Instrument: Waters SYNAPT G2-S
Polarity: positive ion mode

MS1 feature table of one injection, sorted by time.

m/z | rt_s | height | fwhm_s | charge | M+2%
237.9076 | 161 | 2.7e2 | 19 | - | -
293.8555 | 161 | 2.5e2 | 40 | - | -
295.8829 | 161 | 1.9e2 | 13 | - | -
258.8606 | 161 | 1.6e2 | 21 | - | -
183.1940 | 161 | 1.4e2 | 36 | - | -
159.9688 | 164 | 4.6e3 | 332 | 1 | -
303.8812 | 164 | 4.4e2 | 19 | - | -
201.9406 | 164 | 2.8e2 | 13 | - | -
136.9326 | 164 | 2.4e2 | 13 | - | -
252.9410 | 164 | 2.1e2 | 43 | - | -
190.9451 | 164 | 2.0e2 | 13 | - | -
232.9442 | 164 | 2.0e2 | 17 | - | -
170.4682 | 164 | 1.5e2 | 21 | - | -
193.9184 | 166 | 3.8e2 | 30 | - | -
170.9756 | 166 | 2.2e2 | 13 | - | -
234.9136 | 166 | 1.3e2 | 19 | - | -
383.8394 | 166 | 1.3e2 | 23 | - | -
188.9242 | 168 | 3.8e2 | 15 | - | -
235.1695 | 168 | 3.2e2 | 21 | - | -
259.8533 | 168 | 2.9e2 | 21 | - | -
224.1272 | 168 | 2.9e2 | 23 | - | -
236.8782 | 168 | 2.8e2 | 56 | - | -
143.9810 | 168 | 2.3e2 | 54 | - | -
277.8601 | 168 | 2.2e2 | 19 | - | -
210.9488 | 168 | 2.1e2 | 88 | - | -
242.8852 | 170 | 2.7e2 | 21 | - | -
236.8762 | 170 | 2.6e2 | 25 | - | -
143.9590 | 170 | 2.4e2 | 64 | - | -
155.1540 | 170 | 1.9e2 | 15 | - | -
114.9564 | 170 | 1.8e2 | 30 | - | -
244.8833 | 170 | 1.8e2 | 25 | - | -
290.8865 | 170 | 1.5e2 | 15 | - | -
248.8991 | 172 | 4.1e2 | 43 | - | -
181.9251 | 172 | 3.8e2 | 32 | - | -
133.9751 | 172 | 3.4e2 | 62 | - | -
120.0114 | 172 | 3.3e2 | 100 | - | -
111.0234 | 172 | 3.1e2 | 56 | - | -
185.9234 | 172 | 3.1e2 | 34 | - | -
229.9279 | 172 | 2.8e2 | 38 | - | -
240.8906 | 172 | 2.8e2 | 17 | - | -
271.2647 | 172 | 2.7e2 | 14 | - | -
256.9013 | 172 | 2.7e2 | 12 | - | -
260.8913 | 172 | 2.7e2 | 19 | - | -
212.0166 | 172 | 1.8e2 | 34 | - | -
295.8958 | 172 | 1.2e2 | 14 | - | -
136.9309 | 174 | 5.1e2 | 36 | - | -
177.9572 | 174 | 3.5e2 | 25 | - | -
186.1843 | 174 | 2.1e2 | 19 | - | -
218.9283 | 174 | 2.1e2 | 19 | - | -
230.8685 | 174 | 1.7e2 | 23 | - | -
169.9901 | 174 | 1.5e2 | 19 | - | -
249.9395 | 176 | 4.3e2 | 40 | - | -
132.9785 | 176 | 4.0e2 | 14 | - | -
116.9642 | 176 | 3.2e2 | 34 | - | -
185.9270 | 176 | 3.2e2 | 23 | - | -
311.8554 | 176 | 3.1e2 | 30 | - | -
407.1499 | 176 | 2.5e2 | 15 | - | -
168.9261 | 176 | 2.2e2 | 13 | - | -
209.9281 | 176 | 2.1e2 | 15 | - | -
95.9730 | 176 | 2.1e2 | 30 | - | -
139.9807 | 179 | 6.1e2 | 15 | - | -
287.8859 | 179 | 3.7e2 | 45 | - | -
139.0501 | 179 | 3.4e2 | 94 | - | -
154.9320 | 179 | 3.4e2 | 23 | - | -
176.9721 | 179 | 3.0e2 | 34 | - | -
141.9356 | 179 | 2.9e2 | 32 | - | -
304.8922 | 179 | 2.8e2 | 16 | - | -
168.0133 | 179 | 2.5e2 | 21 | - | -
268.9106 | 179 | 2.5e2 | 26 | - | -
299.9042 | 179 | 2.3e2 | 17 | - | -
211.9397 | 181 | 1.6e3 | 241 | - | -
317.2094 | 181 | 7.5e2 | 30 | - | -
234.9328 | 181 | 4.8e2 | 15 | - | -
199.9894 | 181 | 3.8e2 | 13 | - | -
125.0025 | 181 | 3.5e2 | 17 | - | -
270.8872 | 181 | 3.2e2 | 25 | - | -
205.9292 | 181 | 2.9e2 | 185 | - | -
132.1020 | 181 | 2.1e2 | 30 | - | -
313.8469 | 181 | 2.1e2 | 25 | - | -
210.1119 | 181 | 1.9e2 | 11 | - | -
102.9479 | 181 | 1.8e2 | 21 | - | -
226.8743 | 181 | 1.8e2 | 40 | - | -
129.9523 | 181 | 1.7e2 | 11 | - | -
227.9407 | 181 | 1.3e2 | 17 | - | -
334.8347 | 183 | 2.5e2 | 40 | - | -
172.1514 | 183 | 2.4e2 | 45 | - | -
347.8617 | 183 | 2.3e2 | 21 | - | -
158.9718 | 183 | 2.2e2 | 45 | - | -
197.8931 | 183 | 1.8e2 | 15 | - | -
203.1070 | 183 | 1.8e2 | 32 | - | -
163.0753 | 185 | 4.7e2 | 30 | - | -
188.9251 | 185 | 3.3e2 | 34 | - | -
208.9121 | 185 | 2.5e2 | 45 | - | -
121.0398 | 185 | 1.9e2 | 34 | - | -
128.9711 | 185 | 1.8e2 | 19 | - | -
281.1889 | 185 | 1.8e2 | 11 | - | -
132.0038 | 185 | 1.8e2 | 28 | - | -
299.2932 | 185 | 1.7e2 | 45 | - | -
271.9074 | 185 | 1.7e2 | 21 | - | -
299.2001 | 187 | 8.0e2 | 32 | - | -
218.8670 | 187 | 4.8e2 | 93 | - | -
186.9244 | 187 | 2.8e2 | 21 | - | -
295.8379 | 187 | 1.9e2 | 21 | - | -
176.9807 | 187 | 1.8e2 | 13 | - | -
309.9352 | 187 | 1.8e2 | 13 | - | -
335.2208 | 189 | 5.4e2 | 13 | - | -
115.9626 | 189 | 5.2e2 | 15 | - | -
213.9683 | 189 | 2.6e2 | 40 | - | -
254.8665 | 189 | 1.9e2 | 38 | - | -
286.8876 | 192 | 3.6e2 | 15 | - | -
181.9852 | 192 | 3.5e2 | 10 | - | -
391.2816 | 192 | 3.3e2 | 62 | - | -
271.2626 | 192 | 2.8e2 | 72 | - | -
133.9729 | 192 | 2.3e2 | 15 | - | -
259.9630 | 192 | 2.1e2 | 30 | - | -
233.0981 | 192 | 1.9e2 | 27 | - | -
193.9049 | 194 | 3.2e2 | 40 | - | -
305.8532 | 194 | 2.5e2 | 19 | - | -
181.9255 | 194 | 2.5e2 | 30 | - | -
201.8870 | 194 | 2.2e2 | 23 | - | -
260.8868 | 194 | 2.1e2 | 21 | - | -
282.8821 | 194 | 2.0e2 | 47 | - | -
132.9685 | 194 | 1.9e2 | 8 | - | -
194.9368 | 196 | 4.9e2 | 21 | - | -
172.9423 | 196 | 3.3e2 | 36 | - | -
176.0128 | 196 | 2.9e2 | 30 | - | -
141.0710 | 196 | 2.2e2 | 14 | - | -
256.8917 | 196 | 2.1e2 | 21 | - | -
106.9919 | 196 | 2.0e2 | 34 | - | -
239.8888 | 196 | 1.9e2 | 32 | - | -
140.9823 | 196 | 1.5e2 | 13 | - | -
185.9261 | 198 | 3.2e2 | 15 | - | -
237.9363 | 198 | 2.9e2 | 10 | - | -
284.8907 | 198 | 2.5e2 | 19 | - | -
227.9598 | 198 | 2.3e2 | 40 | - | -
429.2320 | 198 | 2.1e2 | 26 | - | -
296.8427 | 198 | 1.8e2 | 19 | - | -
186.0091 | 198 | 1.7e2 | 28 | - | -
194.9301 | 198 | 1.7e2 | 23 | - | -
293.8562 | 198 | 1.6e2 | 9 | - | -
209.9451 | 200 | 4.0e2 | 19 | - | -
174.9331 | 200 | 2.8e2 | 14 | - | -
220.9061 | 200 | 2.8e2 | 27 | - | -
167.9165 | 200 | 2.4e2 | 75 | - | -
238.9422 | 200 | 2.2e2 | 23 | - | -
147.9637 | 200 | 1.9e2 | 27 | - | -
226.9225 | 200 | 1.8e2 | 9 | - | -
173.0781 | 202 | 9.8e2 | 60 | - | -
219.0557 | 202 | 6.0e2 | 58 | - | -
299.1959 | 202 | 4.2e2 | 17 | - | -
190.9356 | 202 | 4.0e2 | 19 | - | -
181.9802 | 202 | 3.2e2 | 30 | - | -
256.8966 | 202 | 2.7e2 | 34 | - | -
224.9392 | 202 | 2.0e2 | 28 | - | -
139.9821 | 205 | 1.2e3 | 17 | - | -
259.8528 | 205 | 4.1e2 | 23 | - | -
156.9829 | 205 | 2.8e2 | 13 | - | -
299.9046 | 205 | 2.5e2 | 26 | - | -
203.0522 | 205 | 2.4e2 | 87 | - | -
175.9195 | 205 | 2.4e2 | 13 | - | -
186.9561 | 205 | 2.3e2 | 43 | - | -
277.8599 | 205 | 2.2e2 | 15 | - | -
318.7923 | 205 | 2.1e2 | 49 | - | -
132.1020 | 205 | 2.0e2 | 30 | - | -
261.8537 | 205 | 1.7e2 | 21 | - | -
331.8799 | 205 | 1.5e2 | 19 | - | -
195.9111 | 207 | 6.9e2 | 26 | - | -
263.8658 | 207 | 3.7e2 | 15 | - | -
272.8748 | 207 | 2.9e2 | 32 | - | -
177.9574 | 207 | 2.7e2 | 25 | - | -
233.0803 | 207 | 2.4e2 | 14 | - | -
235.1681 | 207 | 2.1e2 | 23 | - | -
115.9797 | 207 | 1.6e2 | 17 | - | -
255.8526 | 207 | 1.2e2 | 15 | - | -
114.9627 | 209 | 4.9e2 | 21 | - | -
303.8833 | 209 | 3.2e2 | 19 | - | -
244.8666 | 209 | 3.0e2 | 56 | - | -
270.8866 | 209 | 2.9e2 | 21 | - | -
318.0509 | 209 | 2.1e2 | 40 | - | -
190.9622 | 209 | 1.9e2 | 36 | - | -
386.8381 | 209 | 1.8e2 | 25 | - | -
153.0024 | 209 | 1.5e2 | 27 | - | -
121.0270 | 211 | 2.9e2 | 45 | - | -
165.9824 | 211 | 2.7e2 | 98 | - | -
393.2190 | 211 | 2.4e2 | 19 | - | -
322.8716 | 211 | 2.4e2 | 23 | - | -
170.9740 | 211 | 1.8e2 | 21 | - | -
125.9718 | 211 | 1.7e2 | 10 | - | -
128.0195 | 211 | 1.5e2 | 17 | - | -
159.9456 | 211 | 1.3e2 | 21 | - | -
234.9478 | 213 | 5.2e2 | 32 | - | -
111.0917 | 213 | 2.7e2 | 40 | - | -
183.9330 | 213 | 2.4e2 | 13 | - | -
161.9694 | 213 | 2.4e2 | 60 | - | -
222.1103 | 213 | 2.4e2 | 19 | - | -
161.4642 | 213 | 2.1e2 | 43 | - | -
197.8913 | 213 | 1.7e2 | 29 | - | -
299.2931 | 213 | 1.5e2 | 19 | - | -
128.9867 | 213 | 1.2e2 | 12 | - | -
277.8744 | 215 | 4.9e2 | 12 | - | -
